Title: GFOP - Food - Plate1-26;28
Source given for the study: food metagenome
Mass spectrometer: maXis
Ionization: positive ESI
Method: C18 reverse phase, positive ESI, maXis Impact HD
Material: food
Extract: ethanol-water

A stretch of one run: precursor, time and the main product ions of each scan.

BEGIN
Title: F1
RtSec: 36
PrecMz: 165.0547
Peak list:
mz 103.0548 intens 1392
mz 111.0433 intens 500
mz 120.0808 intens 2559
mz 121.0292 intens 10000
mz 122.0340 intens 797
mz 122.0964 intens 426
mz 165.0530 intens 995
END

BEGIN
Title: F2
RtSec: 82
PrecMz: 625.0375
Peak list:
mz 393.9695 intens 223
mz 475.9945 intens 251
mz 477.9893 intens 399
mz 540.0071 intens 1002
mz 558.0161 intens 356
mz 622.0290 intens 10000
mz 623.0313 intens 1669
END

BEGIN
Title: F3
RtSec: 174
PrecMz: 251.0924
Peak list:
mz 91.0558 intens 1299
mz 119.0503 intens 4761
mz 147.0447 intens 7446
mz 157.0389 intens 977
mz 164.0473 intens 1323
mz 175.0395 intens 8140
mz 179.0697 intens 1255
mz 187.0853 intens 779
mz 207.0642 intens 5503
mz 251.0926 intens 10000
END

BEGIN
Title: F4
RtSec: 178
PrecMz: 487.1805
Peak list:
mz 119.0842 intens 1930
mz 120.0918 intens 537
mz 131.0850 intens 1230
mz 149.0969 intens 10000
mz 150.0997 intens 1216
END

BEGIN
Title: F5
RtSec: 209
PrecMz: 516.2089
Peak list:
mz 135.0433 intens 1719
mz 136.0466 intens 233
mz 148.0614 intens 3381
mz 149.0628 intens 279
mz 160.0625 intens 856
mz 202.1083 intens 2119
mz 203.1102 intens 264
mz 220.1193 intens 5562
mz 221.1231 intens 643
mz 516.2093 intens 10000
END

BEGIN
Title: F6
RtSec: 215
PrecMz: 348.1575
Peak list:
mz 105.0698 intens 482
mz 133.1011 intens 10000
mz 134.1044 intens 1086
mz 176.1435 intens 1195
END

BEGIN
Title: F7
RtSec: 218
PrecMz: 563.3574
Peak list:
mz 293.1729 intens 10000
mz 294.1772 intens 1798
mz 307.0634 intens 1011
mz 325.0722 intens 1042
mz 337.0710 intens 1342
mz 379.0827 intens 2722
mz 397.0907 intens 1433
mz 421.0916 intens 880
mz 427.1028 intens 734
mz 457.1117 intens 734
END

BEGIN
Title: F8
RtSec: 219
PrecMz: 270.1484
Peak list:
mz 145.0273 intens 601
mz 154.0661 intens 1349
mz 158.1033 intens 587
mz 168.0784 intens 799
mz 169.0893 intens 1802
mz 177.0587 intens 425
mz 213.0785 intens 540
mz 214.0803 intens 430
mz 253.1123 intens 540
mz 270.1498 intens 10000
END

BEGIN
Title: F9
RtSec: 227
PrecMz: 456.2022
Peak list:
mz 70.0671 intens 1729
mz 111.0430 intens 414
mz 125.0610 intens 918
mz 137.0596 intens 800
mz 153.0544 intens 10000
mz 154.0587 intens 1131
mz 193.0875 intens 677
mz 195.0647 intens 7480
mz 196.0699 intens 976
mz 262.1446 intens 1203
END

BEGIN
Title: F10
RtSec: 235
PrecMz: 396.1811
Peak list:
mz 70.0666 intens 3423
mz 123.0433 intens 10000
mz 124.0462 intens 971
mz 131.0517 intens 268
mz 153.0537 intens 281
mz 163.0749 intens 278
mz 165.0554 intens 4114
mz 166.0591 intens 552
mz 234.1119 intens 1500
mz 235.1165 intens 265
END

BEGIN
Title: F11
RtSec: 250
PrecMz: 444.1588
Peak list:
mz 124.9986 intens 640
mz 246.1282 intens 1124
mz 272.1438 intens 5723
mz 273.1470 intens 1483
mz 290.1537 intens 10000
mz 291.1564 intens 2378
mz 292.1654 intens 301
mz 370.1216 intens 3184
mz 371.1250 intens 724
mz 444.1587 intens 970
END

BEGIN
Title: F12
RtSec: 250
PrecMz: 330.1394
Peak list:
mz 119.0490 intens 1963
mz 137.0600 intens 2330
mz 145.0276 intens 8505
mz 146.0317 intens 2063
mz 149.0600 intens 4709
mz 177.0562 intens 10000
mz 178.0601 intens 2695
mz 207.0665 intens 1647
mz 237.1052 intens 1897
mz 312.1429 intens 2014
END
